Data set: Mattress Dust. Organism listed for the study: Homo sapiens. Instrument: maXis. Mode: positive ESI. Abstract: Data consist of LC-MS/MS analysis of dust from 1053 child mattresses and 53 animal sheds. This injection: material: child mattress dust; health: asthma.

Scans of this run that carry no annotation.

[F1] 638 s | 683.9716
{"msms": [[102.068, 18], [133.086, 90], [144.076, 62], [166.090, 38], [177.112, 100], [188.102, 40], [210.114, 24], [221.136, 21], [311.295, 38], [333.189, 15], [377.215, 37], [419.223, 23], [421.241, 18], [455.328, 15]]}

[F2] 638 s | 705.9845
{"msms": [[117.091, 5], [133.086, 18], [144.077, 14], [166.090, 16], [177.113, 9], [188.104, 9], [210.118, 5], [221.140, 7], [333.188, 8], [377.213, 10], [421.238, 6], [465.275, 5], [499.352, 5], [703.496, 100]]}

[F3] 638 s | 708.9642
{"msms": [[133.086, 4], [144.076, 6], [166.089, 7], [177.112, 5], [188.106, 3], [221.138, 2], [232.130, 2], [377.211, 3], [421.237, 3], [455.334, 2], [543.398, 2], [705.503, 2], [706.499, 2], [708.963, 100]]}

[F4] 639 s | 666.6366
{"msms": [[311.294, 52], [312.298, 13], [664.436, 100], [664.935, 88], [666.639, 15]]}

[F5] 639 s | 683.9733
{"msms": [[133.087, 86], [144.077, 58], [166.090, 47], [177.113, 100], [188.103, 42], [210.116, 24], [221.140, 56], [232.131, 16], [311.294, 33], [333.190, 31], [377.216, 34], [421.242, 40], [463.256, 17], [680.447, 18]]}

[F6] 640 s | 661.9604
{"msms": [[117.092, 10], [124.080, 10], [133.087, 42], [144.079, 26], [166.091, 27], [177.113, 50], [188.103, 19], [210.117, 10], [221.138, 15], [333.191, 15], [377.215, 13], [421.244, 14], [657.366, 9], [659.470, 100]]}

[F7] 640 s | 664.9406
{"msms": [[133.086, 6], [144.077, 6], [166.091, 4], [177.112, 5], [210.117, 2], [221.138, 2], [289.162, 2], [311.295, 32], [312.299, 6], [333.188, 2], [377.215, 3], [421.238, 2], [657.365, 2], [664.939, 100]]}

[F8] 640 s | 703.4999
{"msms": [[133.086, 8], [144.074, 4], [177.113, 5], [184.073, 4], [311.297, 6], [312.300, 3], [313.297, 4], [375.199, 3], [664.437, 7], [703.495, 100]]}

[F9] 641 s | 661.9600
{"msms": [[124.082, 7], [133.086, 29], [144.077, 26], [166.091, 11], [177.113, 30], [188.104, 13], [210.118, 6], [221.138, 8], [311.294, 8], [333.188, 10], [377.216, 10], [419.222, 8], [421.238, 7], [659.470, 100]]}

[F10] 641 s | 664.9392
{"msms": [[133.086, 6], [144.078, 4], [166.089, 4], [177.114, 5], [188.105, 2], [210.113, 1], [221.138, 1], [309.281, 2], [311.296, 27], [312.298, 5], [377.218, 2], [421.243, 2], [657.361, 1], [664.938, 100]]}

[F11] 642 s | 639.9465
{"msms": [[102.067, 16], [133.086, 100], [144.078, 59], [166.091, 47], [177.112, 41], [188.103, 21], [210.117, 14], [221.141, 28], [283.264, 18], [311.294, 33], [333.186, 32], [377.214, 34], [419.229, 13], [421.241, 24]]}

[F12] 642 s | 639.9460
{"msms": [[102.067, 23], [133.086, 100], [144.077, 76], [166.091, 38], [177.112, 93], [188.102, 37], [283.263, 19], [289.160, 21], [311.294, 30], [333.187, 25], [375.196, 25], [377.215, 38], [421.238, 25], [613.345, 19]]}
